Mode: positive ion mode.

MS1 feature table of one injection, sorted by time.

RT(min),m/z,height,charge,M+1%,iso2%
8.92,419.212,9.2e1,-,-,-
8.92,281.093,5.9e1,-,-,-
8.93,432.221,1.2e2,1,26,-
8.93,791.342,1.1e2,1,32,-
8.93,486.078,9.1e1,1,49,-
8.93,409.152,7.7e1,1,29,-
8.93,488.240,4.3e1,-,-,-
8.94,474.229,1.3e2,1,39,10
8.94,121.063,1.3e2,1,13,-
8.94,466.201,8.9e1,1,39,-
8.94,475.233,4.7e1,1,28,-
8.95,425.123,8.3e1,1,31,-
8.95,267.116,1.1e2,-,-,-
8.96,369.156,4.8e1,-,-,-
8.96,433.233,3.7e1,-,-,-
8.99,488.249,4.1e1,-,-,-
9.01,141.959,7.1e1,-,-,-
9.01,154.988,5.3e1,-,-,-
9.03,425.120,5.8e1,-,-,-
9.04,405.198,4.1e1,-,-,-
9.07,102.012,5.2e1,-,-,-
9.11,267.119,6.1e1,-,-,-
9.14,182.976,3.5e1,-,-,-
9.20,404.194,7.9e1,-,-,-
9.22,159.965,3.6e1,-,-,-
9.25,102.012,4.0e1,-,-,-
9.25,281.098,3.3e1,-,-,-
9.28,419.211,6.5e1,-,-,-
9.28,409.147,4.6e1,-,-,-
9.29,242.278,8.0e1,-,-,-
9.31,102.010,3.9e1,-,-,-
9.32,267.117,4.4e1,1,26,-
9.34,184.978,3.3e1,-,-,-
9.37,139.987,3.5e1,-,-,-
9.39,267.114,4.7e1,-,-,-
9.39,425.116,3.9e1,-,-,-
9.39,404.187,5.3e1,-,-,-
9.41,121.062,4.1e1,-,-,-
9.43,432.225,6.4e1,-,-,-
9.45,141.961,6.5e1,-,-,-
9.46,288.283,3.5e1,-,-,-
9.52,154.988,4.5e1,-,-,-
9.59,154.984,5.3e1,-,-,-
9.64,111.982,4.5e1,-,-,-
9.66,102.012,4.1e1,-,-,-
9.78,182.974,4.3e1,-,-,-
9.78,184.980,3.7e1,-,-,-
9.79,139.987,3.6e1,-,-,-
9.82,102.013,3.7e1,-,-,-
9.82,325.227,3.5e1,-,-,-
9.84,169.977,3.4e1,-,-,-
9.89,154.989,5.1e1,-,-,-
9.89,111.980,3.5e1,-,-,-
9.95,141.958,7.3e1,-,-,-
9.95,154.985,5.0e1,-,-,-
10.09,186.956,8.7e1,-,-,-
10.12,102.012,3.9e1,-,-,-
10.18,182.976,3.9e1,-,-,-
10.20,186.954,9.7e1,-,-,-
10.21,130.006,7.5e1,-,-,-
10.21,154.985,5.6e1,-,-,-
10.25,102.012,3.6e1,-,-,-
10.26,139.985,4.4e1,-,-,-
10.29,354.272,4.5e1,-,-,-
10.37,184.980,3.6e1,-,-,-
10.40,186.955,8.8e1,-,-,-
10.41,154.989,4.5e1,-,-,-
10.46,182.975,4.9e1,-,-,-
10.52,186.957,8.2e1,-,-,-
10.65,154.985,4.3e1,-,-,-
10.69,101.070,3.6e1,-,-,-
10.72,154.984,4.2e1,-,-,-
10.74,354.272,3.3e1,-,-,-
10.79,186.955,8.2e1,-,-,-
10.85,184.980,4.6e1,-,-,-
10.88,182.972,4.8e1,-,-,-
10.97,141.959,7.5e1,-,-,-
11.00,139.989,3.6e1,-,-,-
11.02,154.988,4.0e1,-,-,-
11.03,128.950,5.4e1,-,-,-
11.03,184.981,4.8e1,-,-,-
11.14,130.969,4.4e1,-,-,-
11.26,154.985,3.8e1,-,-,-
11.30,182.969,3.7e1,-,-,-
11.31,101.070,4.3e1,-,-,-
11.32,186.956,8.2e1,-,-,-
11.36,141.958,6.3e1,-,-,-
11.37,154.983,4.1e1,-,-,-
11.40,184.984,4.4e1,-,-,-
11.45,128.948,4.8e1,-,-,-
11.46,154.985,4.6e1,-,-,-
11.47,182.968,4.8e1,-,-,-
11.53,335.271,3.5e1,-,-,-
11.58,154.989,3.5e1,-,-,-
11.62,130.967,4.2e1,-,-,-
11.65,184.980,5.1e1,-,-,-
11.68,616.431,4.2e1,-,-,-
11.69,186.955,6.1e1,-,-,-
11.75,141.959,7.8e1,-,-,-
11.75,158.960,1.2e2,-,-,-
